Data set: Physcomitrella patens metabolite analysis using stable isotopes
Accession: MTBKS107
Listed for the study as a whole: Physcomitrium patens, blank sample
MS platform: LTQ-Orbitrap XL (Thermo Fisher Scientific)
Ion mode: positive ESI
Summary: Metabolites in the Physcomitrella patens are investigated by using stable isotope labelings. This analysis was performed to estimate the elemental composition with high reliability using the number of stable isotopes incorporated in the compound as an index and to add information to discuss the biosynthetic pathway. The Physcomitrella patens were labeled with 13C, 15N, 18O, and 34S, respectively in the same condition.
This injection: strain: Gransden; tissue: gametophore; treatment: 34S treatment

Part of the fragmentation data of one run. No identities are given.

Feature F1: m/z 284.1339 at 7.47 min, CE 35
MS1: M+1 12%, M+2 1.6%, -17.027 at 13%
strong (>30%): 105.0740 266.7018
medium (5-30%): 87.0816 265.7630

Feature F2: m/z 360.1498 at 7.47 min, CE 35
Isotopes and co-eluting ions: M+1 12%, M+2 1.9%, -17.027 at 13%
strong (>30%): 324.8203 342.8288
medium (5-30%): 180.0685 198.1427 288.8820 306.9286 324.0096 342.1781
weak (<5%): 163.0061 258.8752 276.8555

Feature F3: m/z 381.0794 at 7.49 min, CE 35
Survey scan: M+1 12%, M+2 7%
strong (>30%): 363.0964
medium (5-30%): 200.9749 219.1058 252.0628 275.0527 319.0692 344.9782
weak (<5%): 321.1801 337.0796

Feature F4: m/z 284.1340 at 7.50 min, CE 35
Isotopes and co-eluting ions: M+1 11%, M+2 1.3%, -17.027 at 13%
strong (>30%): 104.9940
medium (5-30%): 87.0109
weak (<5%): 266.0184

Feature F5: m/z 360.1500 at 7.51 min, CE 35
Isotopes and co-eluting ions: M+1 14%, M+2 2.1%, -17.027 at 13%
strong (>30%): 324.2816 324.9141 342.1603 342.8109
medium (5-30%): 180.0740 198.1002 288.9505 306.9695
weak (<5%): 145.0248 162.9816 168.0688 258.9057 276.2354 276.9231 306.2420

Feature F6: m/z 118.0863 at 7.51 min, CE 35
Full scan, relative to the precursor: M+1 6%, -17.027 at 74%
strong (>30%): 72.0411

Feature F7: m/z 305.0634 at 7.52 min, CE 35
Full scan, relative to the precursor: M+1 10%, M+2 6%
strong (>30%): 175.0835 286.1283 287.1370
medium (5-30%): 143.0929 176.1003 185.0549 189.1287 233.0963 259.1517 261.1679 269.1977 276.9088
weak (<5%): 146.1183 170.9171 172.0252 174.1315 243.0549 262.1175

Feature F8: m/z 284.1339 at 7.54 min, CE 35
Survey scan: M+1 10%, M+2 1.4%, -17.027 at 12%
strong (>30%): 105.0115 266.7065
medium (5-30%): 87.0207 265.1598 265.9702

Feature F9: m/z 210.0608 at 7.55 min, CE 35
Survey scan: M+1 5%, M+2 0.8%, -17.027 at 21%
strong (>30%): 192.8841
medium (5-30%): 126.1892 174.9205

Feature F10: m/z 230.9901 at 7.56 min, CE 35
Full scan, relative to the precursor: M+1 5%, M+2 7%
strong (>30%): 101.8861 185.0930 186.1200 187.1776 213.1162
medium (5-30%): 70.0521 115.0343 127.0104 130.0674 143.1287 157.2009 158.9954 169.0715 184.1705 190.0413 203.1661 212.1269 214.1852

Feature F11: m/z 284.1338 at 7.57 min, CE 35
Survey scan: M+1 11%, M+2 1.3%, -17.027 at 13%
strong (>30%): 105.0055
medium (5-30%): 87.0331 265.3305

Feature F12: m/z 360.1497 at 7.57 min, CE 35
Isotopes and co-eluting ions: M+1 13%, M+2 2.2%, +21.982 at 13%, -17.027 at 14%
strong (>30%): 324.8619 342.9061
medium (5-30%): 180.0758 198.0883 289.0977 306.9279 324.1991 342.1372
weak (<5%): 162.9762 168.1878 258.9606 306.1432
